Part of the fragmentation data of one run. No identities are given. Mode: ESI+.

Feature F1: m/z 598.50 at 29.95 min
541.68: 100 | 354.64: 47 | 485.44: 22 | 410.94: 21 | 299.18: 17 | 578.84: 14 | 362.25: 12 | 579.99: 12 | 417.79: 11 | 466.55: 10 | 467.70: 10 | 581.00: 9 | 355.59: 8 | 298.20: 7 | 242.27: 7 | 418.65: 7 | 243.22: 6 | 596.20: 6 | 411.58: 4 | 373.26: 4 | 402.50: 4 | 186.58: 4 | 486.29: 4 | 372.10: 4 | 409.70: 3 | 305.75: 3 | 346.21: 3 | 542.67: 3

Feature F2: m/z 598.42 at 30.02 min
541.66: 100 | 410.94: 30 | 485.29: 27 | 354.48: 24 | 355.24: 19 | 579.95: 13 | 298.69: 13 | 578.91: 13 | 418.06: 12 | 362.13: 11 | 580.98: 9 | 356.61: 7 | 410.20: 7 | 467.78: 6 | 418.68: 6 | 242.85: 6 | 485.99: 6 | 467.13: 6 | 402.27: 5 | 595.90: 5 | 402.88: 5 | 468.79: 4 | 186.24: 4 | 483.98: 4 | 372.12: 4 | 299.56: 4 | 345.96: 3 | 177.75: 3

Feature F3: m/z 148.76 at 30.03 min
148.84: 100 | 116.59: 48 | 134.39: 17 | 146.69: 3 | 84.81: 2

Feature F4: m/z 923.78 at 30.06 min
923.39: 100 | 727.15: 70 | 631.08: 31 | 758.01: 24 | 575.07: 23 | 888.44: 23 | 887.42: 22 | 727.98: 19 | 851.25: 18 | 870.14: 17 | 869.26: 17 | 649.25: 14 | 589.07: 14 | 779.41: 14 | 554.02: 13 | 408.81: 13 | 905.30: 13 | 906.43: 13 | 811.97: 12 | 547.57: 12 | 411.29: 12 | 536.65: 12 | 776.93: 11 | 532.81: 11 | 410.17: 11 | 607.16: 11 | 744.77: 10 | 608.45: 10

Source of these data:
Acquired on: LCQ Advantage
Preparation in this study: Culture extracts fractionated into seven fractions (A-G), each run in triplicate; LC-MS/MS on an LCQ Advantage ion trap.
Treatment: untreated
Run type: medium control
Data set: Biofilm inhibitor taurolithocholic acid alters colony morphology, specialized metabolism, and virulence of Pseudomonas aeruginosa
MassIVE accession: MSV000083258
